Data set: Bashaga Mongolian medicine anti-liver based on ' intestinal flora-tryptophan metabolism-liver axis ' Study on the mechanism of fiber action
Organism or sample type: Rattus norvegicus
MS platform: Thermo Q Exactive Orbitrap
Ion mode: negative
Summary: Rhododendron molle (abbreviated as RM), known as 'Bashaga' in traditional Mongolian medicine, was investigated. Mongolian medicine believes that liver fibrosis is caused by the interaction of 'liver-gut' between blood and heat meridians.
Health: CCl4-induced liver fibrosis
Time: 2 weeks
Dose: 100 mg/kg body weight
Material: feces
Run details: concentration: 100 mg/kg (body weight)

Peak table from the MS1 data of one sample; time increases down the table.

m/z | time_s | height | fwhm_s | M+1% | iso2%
136.890 | 564 | 1.2e6 | 22 | - | -
451.327 | 564 | 6.4e5 | 9 | 30 | -
353.212 | 566 | 2.2e6 | 9 | 25 | -
391.285 | 569 | 4.5e6 | 9 | 25 | 4
604.194 | 569 | 1.1e6 | 9 | 25 | 89
568.217 | 569 | 1.1e6 | 9 | 33 | 61
243.899 | 569 | 1.0e6 | 22 | - | -
135.894 | 569 | 8.6e5 | 15 | 6 | -
491.210 | 569 | 6.3e5 | 6 | - | -
363.290 | 571 | 2.1e6 | 11 | 24 | 3
389.270 | 573 | 5.3e5 | 11 | 22 | -
521.333 | 575 | 5.6e6 | 11 | 29 | 6
375.290 | 579 | 7.9e5 | 9 | 23 | -
469.332 | 581 | 5.6e6 | 9 | 32 | -
397.168 | 581 | 1.2e6 | 9 | - | -
295.228 | 581 | 1.0e6 | 9 | 16 | -
297.243 | 581 | 7.5e5 | 9 | 19 | -
426.171 | 581 | 6.0e5 | 9 | 22 | -
445.332 | 584 | 1.1e6 | 9 | 36 | -
433.332 | 584 | 1.1e6 | 28 | 34 | -
568.361 | 584 | 6.7e5 | 11 | 32 | 8
477.343 | 586 | 8.2e6 | 11 | 27 | 5
271.228 | 588 | 5.6e6 | 9 | 17 | -
116.920 | 588 | 6.1e5 | 17 | - | -
521.333 | 595 | 3.9e6 | 9 | 29 | -
538.323 | 595 | 6.6e5 | 9 | 23 | -
435.348 | 597 | 2.3e6 | 11 | 29 | -
389.306 | 599 | 9.3e5 | 13 | 24 | 3
405.301 | 603 | 9.0e6 | 9 | 26 | 4
403.285 | 603 | 8.4e5 | 9 | 27 | -
100.932 | 605 | 1.2e6 | 35 | - | -
377.306 | 610 | 9.3e5 | 9 | 29 | -
547.349 | 612 | 5.6e6 | 11 | 31 | 6
265.148 | 612 | 1.2e6 | 20 | 15 | 4
564.338 | 612 | 1.1e6 | 11 | 29 | 6
439.246 | 616 | 1.5e6 | 26 | 21 | 4
116.920 | 616 | 1.2e6 | 30 | - | -
377.142 | 616 | 1.1e6 | 9 | 22 | -
545.392 | 616 | 9.8e5 | 11 | 31 | -
271.228 | 618 | 9.9e6 | 9 | 18 | 1
439.285 | 618 | 1.4e6 | 9 | 30 | -
339.215 | 618 | 7.9e5 | 9 | 14 | -
285.243 | 621 | 2.9e6 | 9 | 20 | 2
441.301 | 627 | 8.3e6 | 9 | 29 | 4
327.127 | 627 | 2.9e6 | 9 | 17 | -
541.226 | 627 | 9.0e5 | 9 | 43 | -
509.288 | 627 | 6.9e5 | 9 | 27 | -
113.925 | 627 | 5.7e5 | 39 | - | -
297.153 | 631 | 8.0e5 | 34 | - | -
216.853 | 634 | 6.6e5 | 45 | - | -
434.273 | 634 | 6.5e5 | 9 | 28 | -
427.158 | 636 | 7.0e5 | 9 | 31 | -
297.243 | 638 | 9.1e5 | 11 | 22 | -
417.301 | 638 | 7.6e5 | 6 | - | -
391.321 | 642 | 7.5e6 | 8 | 27 | 4
491.247 | 642 | 6.5e5 | 8 | 38 | -
437.327 | 642 | 5.2e5 | 8 | 26 | -
353.142 | 644 | 1.3e6 | 9 | 23 | -
114.933 | 644 | 6.6e5 | 37 | - | -
457.364 | 644 | 5.4e5 | 9 | 20 | -
339.233 | 646 | 8.7e7 | 9 | 25 | 3
116.920 | 646 | 1.7e6 | 15 | - | -
163.111 | 646 | 7.5e5 | 6 | - | -
113.925 | 646 | 6.1e5 | 19 | - | -
403.158 | 649 | 2.3e6 | 17 | 29 | -
341.142 | 655 | 4.8e6 | 11 | 21 | 2
135.894 | 655 | 6.0e5 | 21 | - | -
129.975 | 655 | 5.8e5 | 56 | - | -
100.932 | 657 | 3.4e6 | 45 | - | -
132.922 | 657 | 1.0e6 | 45 | - | -
426.120 | 657 | 6.3e5 | 6 | 22 | -
429.173 | 659 | 2.2e6 | 9 | 28 | -
128.009 | 659 | 2.2e6 | 103 | 4 | -
455.316 | 659 | 7.3e5 | 9 | - | -
379.158 | 661 | 2.2e7 | 9 | 26 | 3
116.927 | 661 | 2.1e7 | 75 | 0 | 2
117.927 | 661 | 2.3e6 | 75 | - | -
464.135 | 661 | 1.8e6 | 9 | 29 | -
113.925 | 661 | 1.3e6 | 17 | - | -
377.164 | 661 | 1.1e6 | 9 | 23 | -
114.933 | 661 | 9.7e5 | 24 | - | -
517.262 | 661 | 9.3e5 | 9 | 36 | -
453.395 | 661 | 8.6e5 | 26 | 31 | 6
112.984 | 661 | 8.4e5 | 104 | - | -
117.918 | 661 | 7.5e5 | 43 | - | -
549.364 | 664 | 1.8e6 | 9 | 28 | -
429.195 | 664 | 6.5e5 | 11 | - | -
566.354 | 664 | 5.8e5 | 6 | - | -
531.241 | 664 | 5.6e5 | 6 | - | -
431.316 | 666 | 1.4e6 | 9 | 28 | -
475.343 | 666 | 8.6e5 | 9 | 35 | -
575.268 | 666 | 5.3e5 | 9 | - | -
433.332 | 668 | 5.8e5 | 7 | - | -
201.905 | 670 | 8.9e5 | 105 | - | -
129.974 | 670 | 6.4e5 | 49 | - | -
505.374 | 672 | 5.8e5 | 9 | - | -
161.912 | 674 | 8.0e5 | 24 | - | -
417.337 | 685 | 1.2e6 | 9 | 26 | -
463.343 | 685 | 6.1e5 | 9 | 33 | -
136.890 | 687 | 2.0e6 | 11 | - | -
312.836 | 692 | 8.0e5 | 36 | 25 | -
200.858 | 694 | 2.0e6 | 32 | - | -
445.332 | 696 | 2.7e6 | 8 | 33 | -
136.890 | 698 | 4.2e6 | 8 | - | -
234.819 | 698 | 6.6e5 | 32 | - | -
134.893 | 700 | 1.4e7 | 32 | - | -
135.894 | 700 | 1.5e6 | 34 | - | -
511.309 | 700 | 6.2e5 | 13 | 32 | 24
132.899 | 700 | 6.2e5 | 34 | - | -
116.927 | 702 | 1.3e7 | 26 | - | -
440.135 | 702 | 1.0e6 | 11 | 19 | -
115.919 | 704 | 4.0e7 | 77 | - | -
144.922 | 704 | 6.9e6 | 69 | 2 | 3
100.932 | 704 | 5.4e6 | 69 | - | -
116.920 | 704 | 4.6e6 | 77 | 9 | -
355.158 | 704 | 3.3e6 | 9 | 22 | -
135.970 | 704 | 1.9e6 | 13 | - | -
113.925 | 704 | 1.8e6 | 34 | - | -
132.922 | 704 | 1.6e6 | 32 | - | -
117.918 | 704 | 1.2e6 | 30 | - | -
145.922 | 704 | 7.5e5 | 84 | 15 | -
419.353 | 709 | 2.7e6 | 11 | 29 | -
161.912 | 711 | 5.1e6 | 19 | - | -
466.151 | 715 | 1.1e6 | 15 | 25 | -
136.890 | 717 | 3.0e6 | 13 | - | -
381.174 | 722 | 7.2e6 | 15 | 24 | 2
144.922 | 722 | 6.2e6 | 19 | - | -
135.970 | 722 | 4.2e6 | 19 | 2 | -
113.925 | 722 | 1.7e6 | 13 | - | -
165.018 | 722 | 1.4e6 | 17 | 8 | -
439.379 | 722 | 1.2e6 | 11 | 24 | -
101.932 | 722 | 7.8e5 | 73 | - | -
126.904 | 722 | 6.1e5 | 37 | - | -
137.009 | 722 | 5.3e5 | 13 | - | -
149.993 | 726 | 2.3e6 | 26 | - | -
459.348 | 730 | 1.7e6 | 9 | 31 | -
113.925 | 730 | 8.1e5 | 21 | - | -
309.174 | 734 | 6.4e5 | 13 | 15 | -
105.959 | 739 | 1.2e6 | 34 | - | -
425.363 | 743 | 7.3e5 | 11 | 29 | -
451.379 | 745 | 7.4e5 | 11 | 25 | -
149.993 | 752 | 4.9e6 | 26 | - | -
105.959 | 752 | 1.9e6 | 32 | 1 | -
297.243 | 760 | 7.9e5 | 11 | 23 | -
135.970 | 762 | 5.2e6 | 17 | 2 | 5
161.912 | 762 | 1.9e6 | 11 | - | -
141.923 | 762 | 9.6e5 | 15 | - | -
113.925 | 771 | 8.9e5 | 32 | - | -
132.922 | 773 | 9.4e5 | 21 | - | -
